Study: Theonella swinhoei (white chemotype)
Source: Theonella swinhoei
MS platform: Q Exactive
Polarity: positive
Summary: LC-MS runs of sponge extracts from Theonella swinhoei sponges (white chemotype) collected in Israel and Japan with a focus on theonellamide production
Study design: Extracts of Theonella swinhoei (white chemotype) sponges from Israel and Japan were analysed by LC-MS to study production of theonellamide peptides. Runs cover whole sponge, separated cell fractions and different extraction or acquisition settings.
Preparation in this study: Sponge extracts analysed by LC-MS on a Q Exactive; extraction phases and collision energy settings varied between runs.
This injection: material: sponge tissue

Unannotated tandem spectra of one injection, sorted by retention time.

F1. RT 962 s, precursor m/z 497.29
idx;Product m/z;Intensity
1;86.0968;31
2;104.1073;229
3;155.0102;38
4;184.0731;999
5;185.0765;74
6;255.2676;46
7;325.2729;118
8;357.2990;130
9;437.2641;42

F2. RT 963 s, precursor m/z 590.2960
idx;Product m/z;Intensity
1;69.0706;91
2;149.0232;770
3;150.0262;53
4;167.0337;87
5;184.0735;35
6;235.0960;241
7;253.1069;80
8;321.1689;999
9;322.1720;156
10;469.1850;66
11;555.2592;61

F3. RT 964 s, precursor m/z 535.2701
idx;Product m/z;Intensity
1;55.9419;16
2;73.0287;16
3;85.9657;16
4;104.1074;224
5;109.1013;20
6;168.0784;25
7;178.0112;16
8;184.0732;419
9;317.1679;16
10;507.2757;25
11;535.2694;999

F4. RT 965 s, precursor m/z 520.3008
idx;Product m/z;Intensity
1;86.0969;43
2;104.1073;284
3;146.9816;40
4;184.0732;606
5;185.0765;32
6;195.0027;117
7;325.2734;34
8;357.3002;32
9;397.2909;40
10;459.2481;213
11;460.2469;97
12;477.2580;999
13;478.2611;272
14;520.2952;53

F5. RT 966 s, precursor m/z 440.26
idx;Product m/z;Intensity
1;69.0454;35
2;69.0704;34
3;105.0336;45
4;123.0441;43
5;129.0546;60
6;147.0650;80
7;191.1064;999
8;192.1098;135
9;209.1169;36
10;215.1275;159
11;301.2002;78
12;383.3083;56
13;405.2263;119
14;406.2295;34

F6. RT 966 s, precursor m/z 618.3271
idx;Product m/z;Intensity
1;57.0709;34
2;104.1072;55
3;149.0233;118
4;155.0107;37
5;276.7691;30
6;286.9893;60
7;305.9804;117
8;321.1685;187
9;341.3044;999
10;342.3088;213
11;355.3220;39
12;356.3231;50
13;357.3250;47
14;437.2371;45
15;451.3065;34
16;555.1129;35

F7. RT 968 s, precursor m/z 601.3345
idx;Product m/z;Intensity
1;71.0863;34
2;83.0861;31
3;95.0864;40
4;97.1016;45
5;98.9845;42
6;109.1014;32
7;155.0102;136
8;341.3046;999
9;342.3080;221

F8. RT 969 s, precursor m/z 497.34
idx;Product m/z;Intensity
1;86.0970;36
2;97.1016;37
3;104.1073;407
4;105.1106;32
5;155.0101;72
6;184.0732;999
7;185.0766;75
8;255.2679;104
9;325.2734;101
10;357.2995;284
11;437.2645;96
12;478.3274;49
13;497.3365;45

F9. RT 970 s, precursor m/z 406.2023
idx;Product m/z;Intensity
1;71.0862;33
2;195.0917;52
3;212.1178;999
4;213.1212;156
5;313.1435;93
6;406.2014;280

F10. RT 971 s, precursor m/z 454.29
idx;Product m/z;Intensity
1;76.0763;193
2;83.0866;38
3;155.0105;151
4;156.0416;247
5;282.2792;65
6;299.2581;311
7;300.2600;62
8;313.2731;999
9;314.2768;234
10;393.2383;33
11;407.6749;35

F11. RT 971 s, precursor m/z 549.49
idx;Product m/z;Intensity
1;104.1073;447
2;184.0732;999
3;532.3762;91
4;533.2761;35
5;549.4881;80

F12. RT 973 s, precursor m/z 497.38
idx;Product m/z;Intensity
1;86.0968;46
2;104.1073;579
3;105.1105;39
4;184.0731;999
5;185.0768;68
6;325.2730;82
7;357.2992;74
8;478.3277;95
9;479.3323;35

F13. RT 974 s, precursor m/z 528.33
idx;Product m/z;Intensity
1;89.0603;33
2;92.1061;40
3;104.0710;999
4;122.0811;34
5;168.0781;66
6;198.9743;70
7;327.2886;87
8;328.2933;30
9;356.3162;82
10;511.4481;41

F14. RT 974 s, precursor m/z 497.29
idx;Product m/z;Intensity
1;86.0969;40
2;104.1073;570
3;105.1106;40
4;184.0732;999
5;185.0767;70
6;255.2681;30
7;325.2732;82
8;357.2994;69
9;478.3286;84
10;479.3324;35

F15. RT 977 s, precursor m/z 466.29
idx;Product m/z;Intensity
1;155.0102;98
2;294.2788;172
3;294.3152;62
4;312.3253;42
5;313.2735;70
6;325.2732;999
7;326.2768;255
8;327.2882;42
9;385.2903;36
10;405.2398;50

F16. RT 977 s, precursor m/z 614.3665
idx;Product m/z;Intensity
1;353.3044;109
2;354.3364;999
3;355.3167;546

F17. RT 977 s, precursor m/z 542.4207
idx;Product m/z;Intensity
1;104.0708;431
2;104.1076;47
3;133.0856;30
4;198.9746;86
5;397.1937;33
6;403.3371;87
7;481.2312;36
8;483.2454;39
9;524.4089;999
10;525.4129;412
11;542.4185;48

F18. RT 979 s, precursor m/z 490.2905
idx;Product m/z;Intensity
1;73.0291;41
2;120.9661;143
3;149.0234;41
4;164.0078;141
5;300.2610;58
6;327.2886;247
7;328.2930;56
8;429.2366;179
9;430.2406;39
10;447.2471;999
11;448.2511;233
12;490.2896;89

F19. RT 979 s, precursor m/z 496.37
idx;Product m/z;Intensity
1;86.0969;42
2;104.1073;628
3;105.1105;31
4;184.0731;999
5;185.0766;52
6;325.2730;47
7;478.3283;117
8;479.3319;37

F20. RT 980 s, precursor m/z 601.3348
idx;Product m/z;Intensity
1;71.0862;43
2;81.0703;31
3;83.0860;31
4;85.1016;31
5;95.0858;47
6;97.1015;35
7;98.9844;36
8;109.1014;39
9;155.0103;146
10;173.0207;35
11;261.0359;32
12;341.3043;999
13;342.3077;236

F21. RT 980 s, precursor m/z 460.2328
idx;Product m/z;Intensity
1;69.0705;74
2;105.0336;76
3;149.0231;608
4;150.0265;50
5;191.1063;999
6;192.1097;128
7;235.0960;130
8;425.1947;47

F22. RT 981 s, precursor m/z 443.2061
idx;Product m/z;Intensity
1;69.0706;115
2;73.0290;33
3;105.0337;152
4;123.0440;40
5;149.0232;690
6;150.0266;58
7;191.1064;999
8;192.1097;125
9;235.0961;91

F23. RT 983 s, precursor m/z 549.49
idx;Product m/z;Intensity
1;86.0968;34
2;104.1073;487
3;184.0731;999
4;532.3748;114
5;549.4868;90

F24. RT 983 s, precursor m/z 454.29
idx;Product m/z;Intensity
1;69.0456;36
2;71.0862;41
3;76.0763;104
4;95.0861;45
5;97.1019;41
6;98.9850;36
7;138.0314;46
8;155.0100;199
9;156.0418;275
10;282.2791;104
11;299.2573;502
12;300.2610;155
13;313.2730;999
14;314.2766;263
15;435.2516;94

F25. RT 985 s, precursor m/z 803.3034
idx;Product m/z;Intensity
1;96.0001;42
2;99.8629;39
3;104.1074;50
4;105.0338;42
5;115.9115;41
6;191.1064;228
7;783.9885;52
8;803.3036;999

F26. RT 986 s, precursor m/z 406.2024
idx;Product m/z;Intensity
1;195.0920;48
2;212.1178;999
3;213.1215;130
4;313.1445;67
5;406.2011;213

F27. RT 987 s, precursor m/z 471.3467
idx;Product m/z;Intensity
1;57.0706;33
2;69.0705;31
3;71.0862;34
4;81.0703;31
5;95.0860;49
6;97.1017;36
7;109.1013;33
8;123.1167;35
9;155.0100;78
10;275.1638;85
11;299.2575;999
12;300.2608;226
13;329.2939;67
14;453.3359;42
15;471.3467;343

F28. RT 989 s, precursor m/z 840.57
idx;Product m/z;Intensity
1;116.0705;990
2;133.0856;999
3;143.0175;192
4;177.1109;184
5;233.1903;221
6;254.7934;216
7;277.2162;304
8;333.7001;249
9;344.0665;251
10;403.0354;289
11;596.5110;270
12;673.3525;349

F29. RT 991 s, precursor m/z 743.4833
idx;Product m/z;Intensity
1;95.0858;33
2;97.1012;35
3;195.0026;999
4;549.4877;108
5;603.5370;187

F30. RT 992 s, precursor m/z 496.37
idx;Product m/z;Intensity
1;86.0970;44
2;104.1073;667
3;105.1105;30
4;184.0731;999
5;185.0767;48
6;325.2730;60
7;478.3285;101
8;479.3323;37

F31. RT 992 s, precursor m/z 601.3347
idx;Product m/z;Intensity
1;57.0709;50
2;95.0864;58
3;97.1020;47
4;155.0102;165
5;341.3043;999
6;342.3075;214

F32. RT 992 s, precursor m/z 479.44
idx;Product m/z;Intensity
1;104.1072;43
2;155.0104;78
3;184.0732;48
4;265.2520;44
5;308.2946;50
6;325.2727;188
7;339.2887;999
8;423.3746;89
9;461.4283;139
10;462.4320;44
11;479.4386;498

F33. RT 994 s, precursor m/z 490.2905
idx;Product m/z;Intensity
1;73.0290;143
2;89.0601;46
3;120.9662;339
4;145.9975;34
5;164.0079;350
6;300.2613;139
7;327.2887;460
8;328.2910;100
9;429.2385;169
10;431.2525;40
11;433.2340;38
12;447.2477;999
13;448.2512;236
14;490.2899;52

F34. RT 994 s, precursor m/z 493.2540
idx;Product m/z;Intensity
1;72.0814;35
2;95.0857;37
3;104.1073;444
4;109.1011;33
5;163.1479;32
6;168.0791;36
7;176.9924;219
8;179.9258;34
9;184.0729;755
10;195.0025;999
11;299.2569;423
12;300.2607;74
13;325.2707;46
14;327.6813;33
15;363.1714;172
16;401.2040;47
17;419.2341;40
18;454.2202;32
19;476.3120;53
20;493.2539;262

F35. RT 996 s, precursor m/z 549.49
idx;Product m/z;Intensity
1;104.1073;411
2;184.0731;999
3;532.3755;110
4;533.2773;30
5;549.4879;88

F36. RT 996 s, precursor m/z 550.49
idx;Product m/z;Intensity
1;86.0970;46
2;104.1073;444
3;184.0730;999
4;185.0774;45
5;532.3760;83
6;533.2789;394
7;533.3733;30
8;550.4843;31

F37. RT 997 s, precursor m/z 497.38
idx;Product m/z;Intensity
1;86.0969;45
2;104.1072;653
3;105.1106;45
4;184.0730;999
5;185.0764;76
6;325.2725;77
7;478.3284;96
8;479.3315;38

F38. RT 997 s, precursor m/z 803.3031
idx;Product m/z;Intensity
1;87.9842;32
2;92.1002;75
3;191.1064;184
4;595.5455;39
5;803.3023;999

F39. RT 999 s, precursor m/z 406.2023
idx;Product m/z;Intensity
1;195.0918;35
2;212.1178;999
3;213.1212;145
4;313.1434;80
5;406.2023;235

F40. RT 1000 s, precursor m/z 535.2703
idx;Product m/z;Intensity
1;104.1073;54
2;184.0733;105
3;415.2593;56
4;433.2682;999
5;535.2700;402
